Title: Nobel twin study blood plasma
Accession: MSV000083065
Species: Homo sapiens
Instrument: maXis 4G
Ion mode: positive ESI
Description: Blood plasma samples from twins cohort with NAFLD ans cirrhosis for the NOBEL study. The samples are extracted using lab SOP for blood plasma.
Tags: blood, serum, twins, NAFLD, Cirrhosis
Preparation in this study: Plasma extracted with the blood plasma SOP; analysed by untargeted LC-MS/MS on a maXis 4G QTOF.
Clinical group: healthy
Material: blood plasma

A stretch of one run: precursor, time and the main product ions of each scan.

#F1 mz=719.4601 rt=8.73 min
119.0841 15
133.0848 30
184.0735 100
186.9926 21
192.9461 13
205.1079 38
206.9756 14
207.1432 16
243.7847 19
249.1411 14
262.8182 15
318.9960 13
321.2445 22
392.2981 14
409.2492 14
438.5167 17
447.7232 17
515.3455 19
594.7272 16
603.4711 14
676.6710 14
715.7272 27

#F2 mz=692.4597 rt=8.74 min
121.0631 11
124.0414 8
133.0868 9
151.0766 11
169.0815 8
184.0771 15
232.0370 8
234.1853 10
277.2125 8
287.1051 15
287.1333 9
289.0391 9
301.1577 9
398.7979 11
436.8674 9
450.7736 9
583.6747 9
583.7144 9
607.6328 10
630.6943 8
673.8377 11
692.4606 100

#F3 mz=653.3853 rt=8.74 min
169.0151 4
188.0812 4
190.9007 4
207.1461 5
214.0804 4
281.8219 4
326.8153 4
338.7207 4
353.1901 4
354.9301 5
359.1386 4
362.3347 4
379.8561 5
403.1713 5
506.5684 4
531.7322 4
531.8203 4
544.6970 6
583.3755 5
609.6469 5
629.2381 4
653.3853 100

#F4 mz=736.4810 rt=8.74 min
86.0954 14
115.9651 15
120.0787 17
166.0951 13
184.0758 100
197.0176 13
213.0899 14
214.1216 13
249.1382 13
362.1445 18
380.6699 14
380.7947 14
408.1536 14
412.7521 14
422.0963 15
445.1479 17
448.2667 13
575.8959 16
675.4404 14
680.4661 21
732.6040 17
736.4784 56

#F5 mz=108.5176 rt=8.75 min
77.9989 36
82.9980 15
86.0066 26
87.0043 100
88.0046 15
95.8839 18
96.0112 52
98.0119 74
98.9538 12
99.0144 14
105.0153 14
105.0406 26
106.0148 18
107.0106 15

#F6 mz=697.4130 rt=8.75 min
125.0015 2
141.0612 2
169.1027 2
184.0706 6
184.1038 3
199.0664 3
199.0909 2
220.8995 3
257.1408 2
258.1430 2
331.1480 3
359.1689 3
366.7840 3
391.7700 3
396.7784 2
411.7437 3
447.2278 2
536.6696 2
538.4198 2
645.8093 3
694.4611 3
697.4122 100

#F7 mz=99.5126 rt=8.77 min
77.9991 7
78.9972 28
79.9994 9
87.0110 8
88.0044 90
97.0095 100
98.0078 24

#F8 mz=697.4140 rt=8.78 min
183.0591 8
184.0748 43
193.0802 4
199.0434 4
210.9242 4
251.8609 4
271.1134 5
313.9796 4
315.1450 5
331.1458 4
345.2348 3
424.4170 4
445.1064 4
459.7719 4
502.9898 5
540.7678 4
578.0209 4
658.2516 4
667.7264 4
681.5593 4
694.4546 5
697.4141 100

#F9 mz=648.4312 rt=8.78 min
87.0450 13
125.0024 10
135.0748 11
147.1049 10
165.0878 11
177.1128 10
184.0753 14
185.0725 12
193.1157 11
233.1886 16
259.1996 11
271.1363 12
350.8984 11
408.8616 12
466.2510 12
479.9825 18
483.2137 12
528.2031 13
540.9163 12
603.3850 12
607.4224 13
648.4341 100

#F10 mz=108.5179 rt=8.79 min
77.9998 18
87.0044 100
96.0104 59
96.9546 11
97.0117 29
97.9995 13
98.0185 18
105.0116 19
106.0170 17

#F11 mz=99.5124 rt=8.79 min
76.0179 4
78.9995 10
87.0050 5
88.0052 40
89.0024 9
96.0105 7
97.0097 100
98.0056 12

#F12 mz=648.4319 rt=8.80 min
89.0618 37
135.0911 18
150.9792 27
165.0928 26
169.1215 21
177.1245 22
180.9099 18
181.9168 18
183.0555 39
184.0810 31
190.9053 18
233.1133 19
233.1885 33
254.8344 18
277.2154 95
287.1075 26
491.7151 19
508.1780 18
549.5106 23
577.6716 20
603.4192 23
648.4310 100

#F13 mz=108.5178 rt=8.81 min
75.9470 19
77.9982 5
87.0050 76
87.0240 19
88.0029 21
94.0107 13
95.0298 17
96.0111 73
97.0079 57
97.9511 26
98.0139 32
99.0004 5
105.0142 14
105.0374 34
106.0158 100
106.1389 7

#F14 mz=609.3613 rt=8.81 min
82.0261 2
117.0759 2
151.9736 2
155.0346 2
155.0674 2
170.0550 1
170.0883 2
184.0752 2
245.0186 2
248.9494 1
253.1232 2
272.1509 2
370.7969 2
415.2217 2
454.7668 2
457.2452 2
473.3335 2
492.7817 2
567.0385 2
606.4046 2
607.8210 2
609.3617 100

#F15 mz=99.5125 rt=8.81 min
76.9310 6
79.0003 17
83.9905 14
86.9479 5
87.0045 10
88.0046 45
89.0010 15
94.0117 9
94.0277 10
96.0070 9
97.0091 100
98.0049 29

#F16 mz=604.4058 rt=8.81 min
93.0696 9
117.9926 10
118.0742 7
165.0935 9
183.0592 7
184.1014 8
197.0413 8
205.1077 8
210.1176 8
231.1723 7
233.1911 19
261.1206 7
272.7861 8
277.2244 10
332.3445 10
337.1722 10
341.2864 9
465.5419 12
474.8578 11
560.4013 8
586.9160 9
604.4048 100

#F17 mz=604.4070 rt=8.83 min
80.9506 13
87.0429 13
125.0868 14
133.0858 13
192.9107 12
205.1068 13
209.1183 24
233.1879 17
271.1165 14
275.0797 13
314.9027 16
320.9867 17
358.8210 14
420.2062 14
433.1240 14
470.6753 18
487.0541 20
497.1466 12
559.3878 18
565.7612 19
597.6285 13
604.4108 100

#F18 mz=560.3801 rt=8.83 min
87.0424 23
119.0829 18
121.0649 36
133.0874 19
137.9659 16
173.9505 18
184.0724 25
230.8145 21
314.1349 23
318.9233 21
351.7281 19
360.7734 21
371.1977 18
375.2518 17
403.2373 33
412.7193 17
431.1757 19
507.3111 17
529.3393 19
531.5013 19
537.5125 27
560.3809 100

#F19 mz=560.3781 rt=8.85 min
123.0813 19
136.9648 17
157.0579 22
165.0935 29
178.1223 22
227.1372 19
243.0883 21
253.1457 19
277.1995 17
293.1397 19
344.1783 17
368.7913 26
403.2208 32
415.2876 17
451.9970 17
453.8338 19
489.6500 17
499.2395 26
515.3564 32
537.4954 18
537.6335 30
560.3762 100

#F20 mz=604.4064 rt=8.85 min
83.0854 72
117.0655 70
122.0676 54
147.0799 70
184.0822 70
220.8973 65
233.1878 100
243.0467 65
246.8146 69
278.2156 87
323.2467 65
342.2905 63
377.7970 67
430.3427 91
434.0860 70
467.7031 61
469.3056 78
478.3499 83
488.9763 57
512.7899 61
514.8941 59
542.9432 72

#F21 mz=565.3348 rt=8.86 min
138.9599 2
155.0444 2
184.0744 2
199.0599 2
242.0351 3
258.0493 2
285.0916 2
289.0495 2
366.2137 2
370.8029 2
378.9656 2
405.2316 2
447.1223 2
473.0768 2
478.3268 2
487.3382 2
504.9517 2
526.1447 3
563.2579 2
563.3281 2
563.4232 2
565.3354 100

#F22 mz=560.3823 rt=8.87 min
85.1011 42
119.9550 40
133.9768 45
166.0961 34
175.1456 41
205.0870 36
233.1970 39
247.0624 53
276.8226 45
277.9717 43
291.8422 35
321.2411 44
335.9488 48
352.9322 42
380.0931 36
452.3412 39
492.3454 50
506.3888 36
515.3542 83
528.5012 46
558.2147 58
560.3798 100

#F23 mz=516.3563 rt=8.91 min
79.0560 41
80.0587 26
82.9458 34
121.0587 30
133.0850 46
174.0186 31
202.9984 43
217.9620 26
238.0873 36
279.2654 40
371.9264 36
380.2669 27
401.2748 29
406.9190 28
424.8059 36
462.2646 27
468.7031 41
480.7630 31
491.2809 29
504.3441 29
514.2916 33
516.3531 100

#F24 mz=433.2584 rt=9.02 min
81.0699 12
121.0985 17
131.9307 13
136.9998 17
139.8860 13
213.0380 14
216.0056 15
225.0164 12
237.9919 13
313.1153 16
337.2339 12
341.2279 16
360.1047 15
364.2592 13
367.1892 20
368.2112 13
384.7775 12
389.8049 12
411.2841 13
421.2554 11
428.7475 13
433.2526 100

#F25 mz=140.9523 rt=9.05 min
85.0285 15
90.0014 13
96.9711 9
102.9467 13
108.9580 10
115.9647 12
116.9697 8
118.9624 10
124.9704 12
131.9349 9
132.0360 8
140.9529 100

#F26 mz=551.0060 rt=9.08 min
85.1032 15
115.9627 78
133.9741 18
135.9719 31
193.0805 17
302.1419 18
349.7958 15
379.9248 19
413.8600 16
472.9767 45
496.7217 21
499.4787 18
507.5128 22
510.0109 17
527.9955 61
528.4921 36
528.9981 24
529.4881 42
536.9960 100
537.9919 33
540.5107 16
548.5092 15

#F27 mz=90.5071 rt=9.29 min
77.9969 3
79.0006 19
79.0185 22
79.9974 12
83.9373 14
86.9997 9
88.0045 100
88.0227 28
89.0020 7

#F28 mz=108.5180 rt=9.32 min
77.9999 17
87.0060 100
88.0043 28
89.8996 13
93.9553 9
96.0098 94
97.0113 11
98.0114 30
100.0157 13
105.0384 11
106.0141 24

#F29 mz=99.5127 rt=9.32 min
78.9999 13
79.0198 3
83.9962 6
88.0053 64
89.0029 10
97.0097 100
98.0095 24

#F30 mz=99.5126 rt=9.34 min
78.9995 17
83.9984 5
87.9513 4
88.0038 55
88.9997 7
97.0091 100
97.0792 5
98.0062 15

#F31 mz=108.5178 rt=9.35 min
86.0050 23
87.0051 93
88.0044 61
90.9480 17
91.9426 14
93.9574 15
95.0115 20
96.0107 100
97.0102 37
98.0148 60
99.0105 23
105.0150 20
106.0159 53
107.0130 20

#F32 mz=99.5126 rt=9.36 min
83.9963 8
84.9963 7
87.0027 4
88.0038 75
89.0028 11
96.0102 6
97.0106 100
98.0059 30

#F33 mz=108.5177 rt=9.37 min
76.9999 12
77.9979 11
78.9992 10
86.0056 13
87.0052 100
88.0084 10
89.0040 22
96.0108 70
97.0126 18
98.0134 12
99.0112 5
105.0390 12
107.0096 13

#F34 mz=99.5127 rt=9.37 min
77.9993 4
79.0003 24
79.9967 5
82.9963 4
83.9937 5
88.0042 57
89.0043 4
96.0099 7
97.0096 100
98.0080 20

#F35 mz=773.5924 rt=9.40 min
86.0963 5
124.9998 8
184.0420 6
184.0739 100
185.0780 8
186.0771 3
232.9807 4
359.1548 3
693.9933 4
769.6023 10
770.5988 9
773.5923 14

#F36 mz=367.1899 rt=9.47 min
95.0880 26
137.0573 13
156.9798 26
171.0003 17
174.9943 27
177.0056 28
178.0302 16
180.1439 13
184.0744 26
189.0062 25
199.0011 19
203.0235 22
203.9878 13
209.0768 13
284.8207 15
303.1480 36
303.1832 21
319.1674 17
321.1623 27
339.1717 100
341.1659 24
344.1706 20

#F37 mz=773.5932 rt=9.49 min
86.0971 4
184.0740 100
185.0816 6
769.6005 9
770.5983 11
773.6013 5

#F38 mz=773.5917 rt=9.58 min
86.0967 4
125.0005 7
184.0741 100
185.0770 12
186.0761 4
769.5967 14
770.5941 11
771.5836 3
773.5922 13

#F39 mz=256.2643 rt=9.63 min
88.0776 5
115.9650 6
117.9596 4
131.9950 4
135.9694 4
139.9882 7
148.9789 4
157.0979 4
175.9414 5
192.8679 4
205.1846 4
215.8870 6
225.1435 5
232.9086 8
233.9008 24
234.8985 6
235.8951 4
251.9095 13
252.9091 4
252.9572 4
253.9057 4
256.2620 100

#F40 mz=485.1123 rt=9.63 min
131.9620 11
172.0747 11
182.8438 9
182.9342 9
184.0434 11
184.0759 11
187.0834 8
217.0893 9
235.9163 8
258.8835 8
261.1617 9
263.0750 9
270.9970 10
281.0569 9
283.0491 11
342.0102 8
371.9291 11
386.7876 8
394.8053 8
441.7534 8
462.7145 9
485.1172 100

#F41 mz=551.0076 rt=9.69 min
115.9633 100
173.9932 18
184.0739 27
193.0738 21
195.0756 19
229.9204 32
256.0783 23
261.8993 18
272.8716 18
332.0482 22
345.2170 40
363.2317 28
427.1820 18
472.4855 26
474.2734 23
478.3347 28
481.0055 18
488.3213 24
511.0160 33
528.9924 31
536.9868 32
538.0042 28

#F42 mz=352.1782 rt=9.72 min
130.9985 20
142.9810 19
153.0210 22
171.0013 15
172.9897 19
174.9890 21
183.0647 18
184.0713 19
185.0111 25
189.0074 71
191.0026 26
199.0069 25
199.0262 32
201.0011 16
203.0251 29
309.1407 21
309.1730 17
311.1544 55
327.1572 25
329.1653 100
331.1554 40
352.1766 19

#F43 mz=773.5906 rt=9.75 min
125.0002 7
184.0729 100
185.0746 10
769.5960 14
770.6012 7
773.5842 11

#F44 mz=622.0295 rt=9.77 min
80.9487 4
122.9919 5
158.1142 6
184.0718 6
227.9245 13
229.9180 9
245.9358 13
254.9293 6
269.9416 9
287.9474 6
289.9424 7
326.1637 4
331.9536 5
363.8595 5
413.9753 9
414.8797 5
476.0015 6
477.9844 13
539.9971 12
558.0203 7
590.3464 5
622.0320 100

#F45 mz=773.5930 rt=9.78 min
86.0979 3
125.0007 11
184.0741 100
185.0767 7
693.9946 4
769.5889 13
770.5964 5
773.5862 9

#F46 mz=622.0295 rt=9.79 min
138.0569 3
159.0806 3
186.9409 2
191.9410 2
227.9231 3
243.9371 4
245.9395 3
247.9320 6
251.2557 3
267.9410 5
270.9825 3
274.9310 10
290.9228 3
293.9449 3
352.3178 3
389.7480 2
393.9708 3
459.2596 2
477.9971 4
540.0032 9
619.3976 3
622.0301 100

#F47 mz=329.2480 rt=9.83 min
79.0544 24
105.0713 28
107.0858 31
109.1008 28
111.1161 23
113.0590 27
119.0861 50
121.0980 21
125.0887 25
131.0860 31
133.1018 37
136.1187 23
145.1026 24
147.0822 25
147.1211 26
167.1103 23
173.1353 36
175.1458 27
187.1127 26
193.1421 22
311.2404 26
329.2453 100

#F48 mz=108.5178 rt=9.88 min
77.9993 26
78.9998 20
87.0027 46
88.0016 42
96.0102 24
97.0114 100
98.0121 93
106.0160 43

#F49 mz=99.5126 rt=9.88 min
78.9988 20
83.9964 4
87.0049 4
88.0048 47
89.0014 12
93.0018 5
96.0103 7
97.0099 100
97.0974 5
97.9665 3
98.0065 30

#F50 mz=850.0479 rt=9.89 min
116.0762 5
163.1067 5
165.9442 5
182.9717 5
184.0725 36
185.9509 6
211.0052 5
227.9280 5
245.9345 7
248.9075 7
256.8548 5
257.9444 5
436.1063 4
451.9553 5
564.3013 8
620.0828 5
623.1163 6
675.9907 8
676.9658 5
728.9231 5
807.9976 100
809.0208 14

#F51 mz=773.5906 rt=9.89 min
125.0005 6
184.0743 100
185.0762 11
186.0797 3
769.5833 6
773.5881 9

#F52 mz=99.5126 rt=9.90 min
78.9994 13
79.9967 5
87.0045 4
88.0051 52
88.9985 8
92.9469 3
93.0009 3
97.0096 100
98.0074 43

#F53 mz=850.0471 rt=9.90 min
86.0970 6
121.0575 6
177.9834 6
192.1143 6
213.0576 6
228.9113 7
229.9225 6
245.9349 9
248.9234 9
299.9278 6
374.7710 6
401.6707 8
518.6049 6
543.9896 7
574.3807 8
603.7526 6
675.5678 6
675.9751 8
676.9893 6
807.9955 100
809.0067 22
850.0551 17

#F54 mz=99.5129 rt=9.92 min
75.9434 4
76.0192 5
79.0000 33
79.9956 4
83.9964 16
85.9449 4
87.0046 10
88.0055 95
89.0020 23
94.9393 3
96.0101 4
97.0098 100
97.0745 6
98.0056 41

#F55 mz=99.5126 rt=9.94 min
78.9996 10
79.0173 7
79.9955 5
83.9961 9
87.0051 6
88.0044 91
89.0031 30
97.0091 100
98.0058 38

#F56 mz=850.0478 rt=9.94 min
134.0201 5
150.9763 5
163.1103 5
175.9933 10
184.0736 7
230.9259 6
234.9610 7
305.9871 8
328.9694 5
332.7823 5
411.8539 6
421.2199 5
449.1413 5
471.9545 7
566.5017 6
655.9854 5
675.9789 13
713.6727 5
807.9977 100
809.0092 17
840.0436 6
848.4810 8

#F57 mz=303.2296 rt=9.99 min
92.9727 9
95.0846 10
121.1045 10
123.0431 8
131.9297 11
149.9351 12
158.9914 8
162.9053 18
191.9373 10
199.8621 9
209.9753 8
212.1974 8
215.8789 16
219.1711 10
225.2122 7
230.0412 9
233.1173 7
257.1172 13
264.8802 9
268.0996 8
281.8994 9
303.2266 100

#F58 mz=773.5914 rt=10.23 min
124.9991 4
184.0740 100
185.0765 9
769.5953 6
773.5933 10

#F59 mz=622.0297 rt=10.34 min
97.0710 5
137.0040 3
137.0617 4
171.1047 4
182.9696 3
185.9525 4
186.9695 4
212.9227 4
226.9862 4
229.9227 7
247.2316 5
247.9379 4
269.9355 6
274.9249 5
328.9927 5
331.9514 7
434.7766 4
477.9926 6
537.0646 4
540.0038 11
541.0016 4
622.0329 100

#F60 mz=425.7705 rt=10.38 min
83.0843 33
85.1003 16
95.0873 18
117.9600 16
125.0022 24
142.9808 18
160.0298 19
163.0143 20
164.9949 21
173.1804 21
180.9603 21
183.0116 18
184.0738 100
189.0119 34
190.9977 16
202.9763 19
229.0404 16
294.1514 16
354.7019 18
359.1690 22
380.2488 20
408.2829 16

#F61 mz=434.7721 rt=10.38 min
140.9865 14
184.0719 100
186.9892 20
199.0226 13
212.0620 13
213.0525 23
214.0456 20
218.9931 22
231.0324 13
240.0369 15
253.0715 14
309.1851 15
350.6878 13
361.1859 20
362.1996 15
363.1780 18
367.1938 15
425.8123 16
426.3054 18
427.8149 18
432.7563 14
433.2561 18

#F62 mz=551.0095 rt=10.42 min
115.9629 35
117.9646 18
123.0812 26
133.9796 24
168.9371 23
175.9867 19
184.0755 28
197.0016 22
225.0471 30
310.1370 19
402.7103 19
453.6873 22
471.7750 22
478.3435 26
481.4883 24
506.3618 23
515.1961 20
528.0111 26
528.9901 100
537.0004 45
537.9919 25
538.9904 19

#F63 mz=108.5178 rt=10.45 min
88.0031 18
89.0029 12
97.0089 73
98.0144 35
106.0148 100
